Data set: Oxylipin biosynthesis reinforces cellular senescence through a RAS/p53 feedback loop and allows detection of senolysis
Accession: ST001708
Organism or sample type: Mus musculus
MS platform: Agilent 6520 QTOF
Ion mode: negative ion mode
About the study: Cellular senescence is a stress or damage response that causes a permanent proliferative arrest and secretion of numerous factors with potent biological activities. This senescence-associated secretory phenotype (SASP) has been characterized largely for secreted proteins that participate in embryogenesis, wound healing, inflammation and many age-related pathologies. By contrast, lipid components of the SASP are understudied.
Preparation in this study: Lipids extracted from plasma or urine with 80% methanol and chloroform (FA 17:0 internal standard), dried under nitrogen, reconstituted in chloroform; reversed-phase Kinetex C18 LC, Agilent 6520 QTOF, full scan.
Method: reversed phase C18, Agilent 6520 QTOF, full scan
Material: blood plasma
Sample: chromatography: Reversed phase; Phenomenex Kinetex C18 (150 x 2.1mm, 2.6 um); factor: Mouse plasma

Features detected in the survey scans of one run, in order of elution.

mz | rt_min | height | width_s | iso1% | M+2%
197.962 | 0.29 | 9.8e2 | 18 | - | -
233.026 | 0.39 | 1.4e3 | 7 | - | -
232.973 | 0.39 | 9.7e2 | 7 | - | -
232.977 | 0.42 | 8.0e2 | 16 | - | -
127.000 | 0.44 | 8.8e2 | 6 | - | -
150.999 | 0.47 | 1.1e3 | 18 | - | -
1036.989 | 0.52 | 8.8e2 | 11 | - | -
218.007 | 0.54 | 8.0e2 | 22 | - | -
197.963 | 0.60 | 2.2e3 | 10 | - | -
176.989 | 0.65 | 9.7e2 | 14 | - | -
173.014 | 0.69 | 8.1e2 | 17 | - | -
983.021 | 0.77 | 8.2e2 | 25 | - | -
268.955 | 0.79 | 1.0e3 | 7 | - | -
1036.990 | 0.82 | 1.0e3 | 16 | - | -
173.011 | 0.84 | 1.1e3 | 11 | - | -
1112.995 | 0.86 | 1.1e3 | 9 | - | -
1122.006 | 0.86 | 8.0e2 | 9 | - | -
170.944 | 0.89 | 1.6e3 | 29 | - | -
102.976 | 0.94 | 1.4e3 | 25 | - | -
116.973 | 1.01 | 1.4e3 | 5 | - | -
105.038 | 1.01 | 1.1e3 | 4 | - | -
118.043 | 1.02 | 2.3e3 | 8 | - | -
253.084 | 1.02 | 2.1e3 | 5 | - | -
955.974 | 1.02 | 1.7e3 | 9 | - | -
267.066 | 1.02 | 1.4e3 | 5 | - | -
123.049 | 1.02 | 1.1e3 | 6 | - | -
251.069 | 1.02 | 9.8e2 | 5 | - | -
281.245 | 1.02 | 7.7e2 | 7 | - | -
116.072 | 1.04 | 2.2e3 | 6 | - | -
119.947 | 1.06 | 1.2e3 | 4 | - | -
1036.997 | 1.07 | 8.5e2 | 15 | - | -
983.993 | 1.07 | 8.0e2 | 8 | - | -
96.960 | 1.11 | 1.4e3 | 6 | - | -
124.992 | 1.13 | 1.3e3 | 5 | - | -
126.952 | 1.13 | 9.3e2 | 6 | - | -
160.842 | 1.14 | 9.4e2 | 7 | - | -
126.905 | 1.16 | 1.3e3 | 9 | - | -
141.867 | 1.18 | 2.1e3 | 10 | - | -
187.860 | 1.18 | 1.1e3 | 8 | - | -
122.894 | 1.21 | 1.5e3 | 7 | - | -
225.925 | 1.21 | 1.5e3 | 11 | - | -
344.094 | 1.23 | 7.8e2 | 12 | - | -
117.055 | 1.28 | 2.0e3 | 11 | - | -
103.976 | 1.29 | 1.3e3 | 16 | - | -
164.072 | 1.36 | 9.9e2 | 7 | - | -
281.248 | 1.38 | 1.4e3 | 18 | - | -
153.974 | 1.41 | 1.4e3 | 13 | - | -
295.139 | 1.43 | 1.7e3 | 7 | - | -
173.012 | 1.50 | 1.2e3 | 12 | - | -
1055.957 | 1.51 | 1.5e3 | 6 | - | -
417.322 | 1.58 | 1.2e3 | 18 | - | -
983.020 | 1.58 | 9.9e2 | 13 | - | -
159.085 | 1.68 | 1.9e3 | 10 | - | -
129.056 | 1.68 | 1.3e3 | 19 | - | -
498.917 | 1.68 | 8.0e2 | 17 | - | -
268.953 | 1.71 | 1.2e3 | 19 | - | -
118.992 | 1.83 | 1.8e3 | 13 | - | -
174.104 | 1.88 | 1.0e3 | 21 | - | -
176.988 | 1.92 | 7.8e2 | 43 | - | -
249.964 | 1.93 | 1.3e3 | 44 | - | -
983.021 | 2.03 | 9.0e2 | 34 | - | -
792.858 | 2.08 | 1.6e3 | 37 | - | -
226.978 | 2.14 | 9.5e2 | 15 | - | -
362.940 | 2.24 | 9.3e2 | 41 | - | -
232.976 | 2.29 | 7.4e2 | 21 | - | -
173.010 | 2.35 | 1.3e3 | 17 | - | -
218.006 | 2.39 | 8.1e2 | 28 | - | -
93.034 | 2.42 | 1.2e3 | 12 | - | -
114.989 | 2.42 | 1.0e3 | 9 | - | -
362.941 | 2.44 | 8.9e2 | 64 | - | -
841.969 | 2.46 | 7.7e2 | 13 | - | -
170.943 | 2.57 | 1.5e3 | 17 | - | -
362.945 | 2.62 | 1.0e3 | 10 | - | -
176.990 | 2.66 | 9.1e2 | 22 | - | -
1055.953 | 2.83 | 1.4e3 | 21 | - | -
176.987 | 2.83 | 1.2e3 | 9 | - | -
709.941 | 2.83 | 7.7e2 | 28 | - | -
232.976 | 2.84 | 8.8e2 | 24 | - | -
114.990 | 2.88 | 1.2e3 | 8 | - | -
156.983 | 2.88 | 7.8e2 | 11 | - | -
657.892 | 2.89 | 9.8e2 | 12 | - | -
117.055 | 2.94 | 1.8e3 | 12 | - | -
226.978 | 2.94 | 1.2e3 | 12 | - | -
156.980 | 3.06 | 7.8e2 | 10 | - | -
268.957 | 3.26 | 7.6e2 | 9 | - | -
1055.944 | 3.28 | 1.4e3 | 266 | - | -
770.864 | 3.30 | 7.8e2 | 13 | - | -
983.020 | 3.35 | 8.7e2 | 48 | - | -
170.944 | 3.38 | 2.2e3 | 24 | - | -
156.981 | 3.38 | 1.0e3 | 42 | - | -
417.322 | 3.40 | 1.1e3 | 112 | - | -
268.957 | 3.41 | 7.6e2 | 7 | - | -
101.002 | 3.52 | 1.7e3 | 46 | - | -
281.249 | 3.65 | 1.2e3 | 20 | - | -
114.990 | 3.73 | 1.1e3 | 20 | - | -
173.013 | 3.77 | 1.3e3 | 17 | - | -
249.966 | 3.80 | 1.1e3 | 8 | - | -
226.978 | 3.85 | 1.1e3 | 21 | - | -
1036.994 | 3.85 | 8.3e2 | 14 | - | -
217.001 | 3.87 | 1.3e3 | 15 | - | -
173.011 | 3.92 | 8.7e2 | 8 | - | -
176.988 | 4.02 | 1.1e3 | 44 | - | -
268.954 | 4.07 | 1.1e3 | 19 | - | -
426.921 | 4.07 | 7.8e2 | 7 | - | -
792.861 | 4.11 | 2.0e3 | 26 | - | -
249.963 | 4.12 | 1.8e3 | 18 | - | -
362.939 | 4.12 | 1.1e3 | 10 | - | -
431.239 | 4.16 | 9.1e2 | 15 | - | -
471.244 | 4.19 | 2.5e3 | 13 | - | -
709.942 | 4.22 | 8.1e2 | 89 | - | -
117.056 | 4.26 | 2.0e3 | 16 | - | -
168.991 | 4.31 | 1.1e3 | 10 | - | -
841.966 | 4.36 | 8.6e2 | 10 | - | -
226.978 | 4.41 | 9.3e2 | 12 | - | -
983.021 | 4.41 | 9.2e2 | 26 | - | -
232.977 | 4.46 | 7.9e2 | 12 | - | -
656.876 | 4.51 | 1.1e3 | 4 | - | -
768.864 | 4.51 | 8.8e2 | 27 | - | -
249.965 | 4.53 | 1.3e3 | 8 | - | -
218.006 | 4.56 | 9.3e2 | 15 | - | -
156.981 | 4.58 | 1.1e3 | 22 | - | -
656.883 | 4.66 | 1.4e3 | 14 | - | -
77.040 | 4.68 | 1.1e3 | 9 | - | -
768.858 | 4.71 | 7.5e2 | 6 | - | -
770.863 | 4.73 | 7.5e2 | 62 | - | -
417.322 | 4.76 | 1.2e3 | 61 | - | -
176.989 | 4.80 | 1.2e3 | 11 | - | -
768.867 | 4.81 | 1.0e3 | 12 | - | -
226.979 | 4.86 | 9.2e2 | 21 | - | -
114.989 | 4.93 | 9.9e2 | 33 | - | -
656.887 | 4.96 | 1.5e3 | 11 | - | -
384.933 | 4.98 | 1.5e3 | 12 | - | -
232.976 | 5.01 | 8.3e2 | 18 | - | -
1112.978 | 5.05 | 9.5e2 | 11 | - | -
808.999 | 5.05 | 9.0e2 | 10 | - | -
218.005 | 5.12 | 1.0e3 | 33 | - | -
249.963 | 5.15 | 1.7e3 | 101 | - | -
121.032 | 5.22 | 1.0e3 | 15 | - | -
362.942 | 5.28 | 9.8e2 | 17 | - | -
226.978 | 5.32 | 9.1e2 | 48 | - | -
176.989 | 5.33 | 1.0e3 | 38 | - | -
170.944 | 5.35 | 1.5e3 | 52 | - | -
983.028 | 5.37 | 9.1e2 | 8 | - | -
1055.937 | 5.37 | 8.7e2 | 12 | - | -
173.014 | 5.38 | 8.2e2 | 9 | - | -
841.969 | 5.40 | 9.2e2 | 44 | - | -
102.976 | 5.45 | 1.5e3 | 39 | - | -
417.321 | 5.47 | 1.2e3 | 24 | - | -
656.884 | 5.57 | 2.1e3 | 14 | - | -
965.999 | 5.57 | 9.3e2 | 44 | - | -
983.019 | 5.62 | 8.3e2 | 23 | - | -
1036.999 | 5.67 | 1.1e3 | 9 | - | -
218.004 | 5.67 | 8.9e2 | 12 | - | -
281.249 | 5.69 | 1.1e3 | 55 | - | -
173.012 | 5.74 | 1.0e3 | 17 | - | -
498.917 | 5.82 | 8.5e2 | 12 | - | -
232.977 | 5.87 | 1.1e3 | 18 | - | -
197.963 | 5.91 | 2.4e3 | 9 | - | -
156.981 | 5.94 | 9.9e2 | 108 | - | -
362.940 | 6.01 | 9.1e2 | 23 | - | -
362.944 | 6.02 | 9.0e2 | 20 | - | -
173.010 | 6.04 | 1.0e3 | 6 | - | -
417.322 | 6.18 | 1.1e3 | 30 | - | -
176.988 | 6.21 | 1.2e3 | 9 | - | -
117.056 | 6.23 | 1.7e3 | 42 | - | -
521.912 | 6.28 | 1.5e3 | 14 | - | -
983.024 | 6.28 | 1.0e3 | 55 | - | -
709.945 | 6.28 | 8.2e2 | 22 | - | -
841.966 | 6.29 | 8.9e2 | 44 | - | -
515.272 | 6.36 | 1.3e3 | 16 | - | -
792.860 | 6.38 | 1.7e3 | 12 | - | -
475.264 | 6.38 | 9.6e2 | 24 | - | -
232.976 | 6.38 | 7.9e2 | 15 | - | -
1122.018 | 6.53 | 9.1e2 | 156 | - | -
1112.976 | 6.56 | 8.0e2 | 12 | - | -
226.978 | 6.58 | 1.3e3 | 42 | - | -
268.955 | 6.60 | 7.5e2 | 15 | - | -
173.012 | 6.65 | 1.2e3 | 19 | - | -
218.005 | 6.88 | 8.3e2 | 18 | - | -
102.976 | 6.92 | 1.5e3 | 60 | - | -
1036.995 | 6.93 | 8.5e2 | 20 | - | -
768.868 | 7.00 | 7.5e2 | 13 | - | -
362.941 | 7.02 | 1.1e3 | 44 | - | -
170.944 | 7.07 | 1.8e3 | 9 | - | -
197.963 | 7.12 | 2.4e3 | 12 | - | -
170.946 | 7.12 | 1.6e3 | 9 | - | -
1036.992 | 7.19 | 1.1e3 | 18 | - | -
928.834 | 7.19 | 8.7e2 | 24 | - | -
114.990 | 7.22 | 1.1e3 | 28 | - | -
176.987 | 7.22 | 9.9e2 | 26 | - | -
983.021 | 7.24 | 1.0e3 | 21 | - | -
770.863 | 7.29 | 7.4e2 | 10 | - | -
268.953 | 7.30 | 7.9e2 | 7 | - | -
1112.984 | 7.37 | 1.2e3 | 45 | - | -
249.964 | 7.46 | 2.4e3 | 22 | - | -
226.978 | 7.54 | 9.6e2 | 48 | - | -
559.295 | 7.61 | 1.3e3 | 9 | - | -
1112.987 | 7.72 | 1.1e3 | 8 | - | -
417.321 | 7.74 | 1.1e3 | 42 | - | -
966.000 | 7.79 | 9.8e2 | 60 | - | -
